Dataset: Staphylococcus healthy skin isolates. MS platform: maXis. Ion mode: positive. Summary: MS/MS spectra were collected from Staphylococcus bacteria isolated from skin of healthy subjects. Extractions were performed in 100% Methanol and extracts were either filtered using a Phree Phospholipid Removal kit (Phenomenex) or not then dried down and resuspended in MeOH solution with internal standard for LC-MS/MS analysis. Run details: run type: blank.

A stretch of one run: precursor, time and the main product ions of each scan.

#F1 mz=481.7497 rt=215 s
<mz_array>120.083 121.085 157.056 171.112 187.955 194.112 195.142 212.123 217.132 218.126 223.107 227.103 228.100 229.105 231.097 233.103 243.957 245.112 245.131 251.142 268.166 283.091 322.170 326.176 387.264 415.217 415.252 426.227</mz_array>
<intensity_array>808 151 98 207 96 89 103 121 125 107 999 331 189 87 84 102 87 130 351 94 162 82 126 196 98 87 162 82</intensity_array>

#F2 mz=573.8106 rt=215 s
<mz_array>118.081 119.091 167.118 171.147 172.161 184.117 195.118 199.144 200.113 217.133 227.112 228.107 229.156 230.133 245.113 310.165 342.196 344.182 383.016 400.144 444.224 451.270 455.246 472.278 475.237 515.598 555.312 571.284</mz_array>
<intensity_array>457 187 290 238 295 153 369 999 153 372 340 230 216 281 272 167 159 596 170 148 173 148 216 190 221 148 187 185</intensity_array>

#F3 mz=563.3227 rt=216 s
<mz_array>118.086 167.124 171.150 195.111 199.143 200.106 209.095 217.136 218.138 227.103 229.118 245.110 245.133 247.128 326.178 342.182 343.177 344.095 344.177 345.179 455.229 455.261 456.266 472.245 472.283 473.232 473.290 486.268</mz_array>
<intensity_array>298 89 458 111 765 89 221 192 110 444 149 102 143 132 130 129 100 113 999 235 118 122 114 133 174 93 95 90</intensity_array>

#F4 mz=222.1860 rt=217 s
<mz_array>163.109 194.096 204.065</mz_array>
<intensity_array>672 999 724</intensity_array>

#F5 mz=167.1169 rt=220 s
<mz_array>95.084 140.041 144.001 162.005 162.022 167.117</mz_array>
<intensity_array>187 255 199 338 211 999</intensity_array>

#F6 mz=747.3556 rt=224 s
<mz_array>173.124 211.143 229.161 233.126 234.129 239.098 244.138 261.121 262.128 279.144 308.105 343.127 372.164 373.164 376.123 376.190 377.197 378.192 411.107 456.333 469.240 471.228 583.334 632.253 632.300 636.394 698.886 718.235</mz_array>
<intensity_array>110 263 124 999 358 118 126 377 213 312 101 107 112 116 122 818 204 103 120 105 200 141 112 152 426 107 101 141</intensity_array>

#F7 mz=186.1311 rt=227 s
<mz_array>111.084 121.095 127.095 140.107 145.096 161.975 163.083 163.115 164.115 164.124 167.093 167.144 172.012 181.123 181.138 183.128</mz_array>
<intensity_array>74 102 101 70 68 64 65 999 140 174 67 59 91 125 195 64</intensity_array>

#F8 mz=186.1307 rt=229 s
<mz_array>127.095 145.100 146.958 147.088 147.112 151.117 162.978 162.998 163.115 164.108 172.051 181.126 186.133</mz_array>
<intensity_array>164 183 84 71 71 109 71 100 765 65 77 491 999</intensity_array>

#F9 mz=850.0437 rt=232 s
<mz_array>182.973 233.137 236.969 261.128 263.137 267.950 360.968 426.294 431.948 451.934 452.954 523.982 561.984 563.221 563.933 568.115 584.313 584.984 627.963 655.965 668.386 675.891 675.985 702.300 752.225 808.000 809.006 850.049</mz_array>
<intensity_array>33 47 123 51 34 40 51 47 105 37 39 34 34 39 42 37 53 46 33 57 38 62 148 37 37 999 184 355</intensity_array>

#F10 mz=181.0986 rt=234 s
<mz_array>84.071 129.072 142.967 159.970 163.033 163.086 181.097</mz_array>
<intensity_array>323 204 208 183 238 259 999</intensity_array>

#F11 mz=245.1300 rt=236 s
<mz_array>123.015 142.086 195.025 215.115 226.181 241.001 245.128</mz_array>
<intensity_array>113 108 170 48 73 106 999</intensity_array>

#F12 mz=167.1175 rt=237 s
<mz_array>95.081 115.938 124.088 125.988 161.988 162.007 167.120</mz_array>
<intensity_array>140 120 61 130 71 127 999</intensity_array>

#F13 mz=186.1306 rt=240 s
<mz_array>127.098 140.973 146.110 154.016 163.078 163.115 164.118 167.141 169.069 181.124 182.131 186.130</mz_array>
<intensity_array>89 75 155 79 143 999 226 27 56 269 147 551</intensity_array>

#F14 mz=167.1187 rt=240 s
<mz_array>95.097 115.983 124.080 137.115 167.117</mz_array>
<intensity_array>47 139 146 219 999</intensity_array>

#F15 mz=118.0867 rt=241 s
<mz_array>102.056 118.086</mz_array>
<intensity_array>116 999</intensity_array>

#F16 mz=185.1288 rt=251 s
<mz_array>111.985 162.017 162.095 178.978 179.983</mz_array>
<intensity_array>400 919 519 413 999</intensity_array>

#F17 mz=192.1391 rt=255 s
<mz_array>119.048 165.104 188.231 192.142</mz_array>
<intensity_array>126 94 32 999</intensity_array>

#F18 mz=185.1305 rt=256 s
<mz_array>114.091 127.086 140.074 163.110 178.978 179.981 185.130</mz_array>
<intensity_array>149 177 124 205 81 133 999</intensity_array>

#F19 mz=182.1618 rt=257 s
<mz_array>112.956 120.983 137.085 165.126 178.963</mz_array>
<intensity_array>999 853 926 633 268</intensity_array>

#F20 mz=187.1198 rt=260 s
<mz_array>101.069 113.964 123.121 142.034 155.100 163.108 164.969 187.117</mz_array>
<intensity_array>225 97 166 295 135 149 173 999</intensity_array>

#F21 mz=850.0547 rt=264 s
<mz_array>178.046 230.921 236.962 246.914 272.922 277.951 281.961 291.893 319.783 411.922 523.962 543.956 543.990 563.990 575.882 583.752 627.975 656.001 660.889 675.912 675.979 677.979 678.962 807.891 807.996 808.938 809.013 850.061</mz_array>
<intensity_array>66 50 111 97 49 56 49 54 79 57 152 119 53 57 56 53 60 96 49 122 139 58 76 95 999 81 220 356</intensity_array>

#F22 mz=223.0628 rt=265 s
<mz_array>92.063 166.095 182.025 183.111 190.992 196.979 201.124 207.025 208.980 211.020 211.172 223.064</mz_array>
<intensity_array>97 92 57 72 52 88 92 223 99 107 29 999</intensity_array>

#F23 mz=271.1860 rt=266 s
<mz_array>211.145 236.242 271.187</mz_array>
<intensity_array>169 35 999</intensity_array>

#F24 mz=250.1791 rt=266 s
<mz_array>115.111 117.097 173.159 204.121 250.182</mz_array>
<intensity_array>384 36 264 56 999</intensity_array>

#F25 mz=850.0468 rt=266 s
<mz_array>154.868 185.944 227.934 228.917 238.960 247.937 248.917 292.921 311.930 319.943 411.940 452.951 469.973 523.922 543.954 544.961 563.976 676.010 676.967 787.704 791.967 807.884 807.994 808.922 809.016 809.901 810.012 850.054</mz_array>
<intensity_array>48 51 50 46 69 47 46 50 45 55 133 69 46 46 69 48 79 100 64 45 48 73 999 46 238 90 75 282</intensity_array>

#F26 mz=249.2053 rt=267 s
<mz_array>115.109 116.096 249.208</mz_array>
<intensity_array>999 379 250</intensity_array>

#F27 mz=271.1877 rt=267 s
<mz_array>82.028 130.047 211.099 211.143 255.167 264.884 269.159 271.187</mz_array>
<intensity_array>106 49 53 304 90 19 52 999</intensity_array>

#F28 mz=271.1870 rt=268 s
<mz_array>97.100 115.962 158.113 183.072 183.157 211.139 211.835 212.149 225.097 229.217 251.243 252.173 252.938 271.188</mz_array>
<intensity_array>138 54 77 80 108 164 39 97 52 50 80 151 90 999</intensity_array>

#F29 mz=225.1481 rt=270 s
<mz_array>123.073 129.074 151.121 167.127 178.119 180.109 184.018 195.101 205.201 207.177 210.126 225.150</mz_array>
<intensity_array>35 34 27 20 29 33 41 34 33 36 42 999</intensity_array>

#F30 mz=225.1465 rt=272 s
<mz_array>111.079 121.106 165.046 195.100 200.964 207.153 209.091 210.115</mz_array>
<intensity_array>796 713 666 999 523 630 559 452</intensity_array>
